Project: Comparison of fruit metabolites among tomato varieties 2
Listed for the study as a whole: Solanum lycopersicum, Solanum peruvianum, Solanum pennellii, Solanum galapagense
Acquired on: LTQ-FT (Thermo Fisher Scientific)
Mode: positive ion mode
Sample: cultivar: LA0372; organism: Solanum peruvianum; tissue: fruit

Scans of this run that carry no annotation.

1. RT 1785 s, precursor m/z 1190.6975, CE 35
719.520 / 56, 884.518 / 100, 989.446 / 94, 1026.660 / 70, 1028.161 / 81, 1124.527 / 25, 1130.237 / 26, 1160.704 / 75

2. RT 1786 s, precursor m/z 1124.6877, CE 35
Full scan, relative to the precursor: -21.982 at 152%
864.453 / 4, 995.600 / 7, 1038.707 / 4, 1066.043 / 35, 1066.649 / 100, 1067.701 / 6, 1096.597 / 4, 1106.609 / 34

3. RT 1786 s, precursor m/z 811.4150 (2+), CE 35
666.384 / 13, 680.240 / 45, 680.966 / 15, 722.796 / 12, 736.316 / 13, 736.985 / 100, 788.291 / 20, 793.611 / 11, 1165.477 / 21, 1222.520 / 10

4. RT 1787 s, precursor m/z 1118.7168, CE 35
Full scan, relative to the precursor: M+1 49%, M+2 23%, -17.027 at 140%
649.645 / 12, 661.314 / 12, 663.326 / 16, 682.426 / 13, 741.059 / 9, 936.445 / 74, 987.365 / 9, 1060.305 / 30, 1082.058 / 49, 1101.623 / 100

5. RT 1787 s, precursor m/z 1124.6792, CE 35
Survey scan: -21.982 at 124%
995.560 / 6, 1038.638 / 3, 1066.505 / 100, 1067.642 / 3, 1096.557 / 3, 1106.604 / 22

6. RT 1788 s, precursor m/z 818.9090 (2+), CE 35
680.142 / 94, 736.283 / 65, 737.054 / 59, 778.040 / 89, 786.401 / 84, 787.078 / 100, 801.211 / 42, 1164.471 / 56, 1165.519 / 29, 1221.479 / 25

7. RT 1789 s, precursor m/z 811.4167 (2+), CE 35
666.262 / 13, 680.240 / 51, 681.006 / 17, 722.757 / 13, 736.755 / 100, 737.503 / 36, 788.357 / 13, 1066.472 / 8, 1164.549 / 9, 1165.506 / 20

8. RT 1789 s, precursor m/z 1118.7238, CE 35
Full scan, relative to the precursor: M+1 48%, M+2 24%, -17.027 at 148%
486.320 / 41, 785.482 / 36, 826.219 / 69, 890.253 / 18, 945.829 / 7, 971.294 / 40, 986.171 / 18, 1076.982 / 52, 1081.915 / 11, 1100.451 / 100

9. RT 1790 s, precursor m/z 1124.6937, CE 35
995.580 / 8, 1038.642 / 4, 1065.661 / 22, 1066.608 / 100, 1067.577 / 3, 1096.619 / 4, 1105.756 / 6, 1106.638 / 25

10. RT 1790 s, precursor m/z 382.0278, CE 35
313.951 / 100

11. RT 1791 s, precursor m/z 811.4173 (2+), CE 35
666.182 / 10, 679.824 / 7, 680.466 / 43, 723.218 / 10, 736.983 / 100, 788.561 / 19, 794.091 / 7, 1066.457 / 8, 1164.670 / 8, 1165.539 / 13

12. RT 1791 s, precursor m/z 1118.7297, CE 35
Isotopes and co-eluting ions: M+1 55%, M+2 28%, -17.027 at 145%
562.408 / 29, 681.111 / 65, 682.152 / 100, 795.017 / 53, 907.673 / 69, 1072.805 / 39, 1100.560 / 52

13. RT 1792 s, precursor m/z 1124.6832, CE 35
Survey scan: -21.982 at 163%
994.553 / 4, 995.579 / 7, 1038.594 / 5, 1065.729 / 47, 1066.638 / 100, 1067.720 / 4, 1096.643 / 4, 1105.869 / 11, 1106.682 / 26

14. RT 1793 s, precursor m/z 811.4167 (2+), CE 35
666.224 / 13, 680.406 / 56, 722.980 / 14, 736.368 / 16, 736.998 / 100, 788.536 / 22, 793.576 / 9, 1066.551 / 8, 1164.595 / 7, 1165.625 / 14

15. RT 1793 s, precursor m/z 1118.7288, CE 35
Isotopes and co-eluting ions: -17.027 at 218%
412.007 / 30, 460.034 / 80, 794.764 / 12, 862.612 / 87, 942.545 / 12, 956.546 / 40, 980.943 / 100, 1046.752 / 28, 1059.851 / 34

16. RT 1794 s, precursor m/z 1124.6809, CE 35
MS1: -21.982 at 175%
995.638 / 7, 1038.588 / 4, 1065.572 / 28, 1066.589 / 100, 1067.596 / 4, 1096.672 / 3, 1105.966 / 8, 1106.685 / 24

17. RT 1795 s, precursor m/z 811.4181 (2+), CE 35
666.543 / 13, 680.203 / 52, 681.035 / 15, 722.843 / 14, 736.785 / 100, 737.482 / 36, 788.292 / 15, 793.629 / 10, 1164.756 / 13, 1165.565 / 17

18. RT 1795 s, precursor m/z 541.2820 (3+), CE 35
491.389 / 13, 497.923 / 4, 509.661 / 8, 525.849 / 4, 679.837 / 3, 736.519 / 100, 737.447 / 3

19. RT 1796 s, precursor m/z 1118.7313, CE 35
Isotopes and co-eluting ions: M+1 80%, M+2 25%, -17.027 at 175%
487.556 / 6, 759.376 / 49, 791.851 / 100, 795.065 / 6, 809.641 / 28, 912.299 / 25, 938.559 / 34, 1082.179 / 9, 1101.635 / 33

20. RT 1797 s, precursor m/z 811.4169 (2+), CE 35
666.249 / 11, 680.391 / 51, 722.936 / 16, 736.928 / 100, 788.679 / 20, 794.138 / 7, 1066.498 / 5, 1164.564 / 6, 1165.441 / 16, 1222.554 / 7

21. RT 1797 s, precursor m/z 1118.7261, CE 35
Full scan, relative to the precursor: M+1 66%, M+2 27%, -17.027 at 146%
520.309 / 54, 682.435 / 81, 821.126 / 22, 956.214 / 100, 1059.948 / 27

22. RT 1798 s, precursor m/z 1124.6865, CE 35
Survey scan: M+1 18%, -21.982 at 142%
995.527 / 6, 1038.614 / 4, 1065.646 / 38, 1066.608 / 100, 1067.678 / 4, 1105.760 / 7, 1106.660 / 27

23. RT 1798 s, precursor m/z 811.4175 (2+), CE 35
666.551 / 11, 680.235 / 56, 680.985 / 18, 722.724 / 14, 736.772 / 100, 737.481 / 36, 788.497 / 30, 793.537 / 12, 1165.504 / 21, 1222.596 / 11

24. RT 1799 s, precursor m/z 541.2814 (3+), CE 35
491.385 / 14, 509.708 / 8, 525.772 / 8, 680.105 / 4, 736.567 / 100

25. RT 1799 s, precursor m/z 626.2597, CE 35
325.140 / 49, 326.132 / 54, 351.118 / 14, 352.175 / 14, 414.242 / 7, 462.159 / 37, 463.110 / 100, 488.161 / 14, 489.201 / 33, 608.253 / 11

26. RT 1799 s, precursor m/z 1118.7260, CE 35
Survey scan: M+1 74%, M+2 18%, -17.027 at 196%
627.339 / 18, 681.218 / 34, 774.545 / 17, 794.668 / 92, 818.103 / 15, 956.173 / 12, 996.071 / 100, 1100.380 / 46, 1102.076 / 14

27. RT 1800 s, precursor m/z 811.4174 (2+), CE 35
666.324 / 16, 680.373 / 61, 722.782 / 14, 736.790 / 100, 737.471 / 37, 788.500 / 25, 793.624 / 9, 1164.575 / 7, 1165.549 / 20, 1222.507 / 9

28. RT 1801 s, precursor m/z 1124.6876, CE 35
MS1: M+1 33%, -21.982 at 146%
994.513 / 3, 995.633 / 7, 1038.585 / 5, 1065.568 / 28, 1066.585 / 100, 1067.527 / 4, 1096.687 / 4, 1105.767 / 6, 1106.660 / 25

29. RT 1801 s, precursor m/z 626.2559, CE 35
325.155 / 34, 326.140 / 40, 351.097 / 19, 352.135 / 22, 414.347 / 8, 462.157 / 34, 463.160 / 100, 488.222 / 36, 489.141 / 100, 608.253 / 15

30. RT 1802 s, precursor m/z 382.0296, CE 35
313.911 / 100
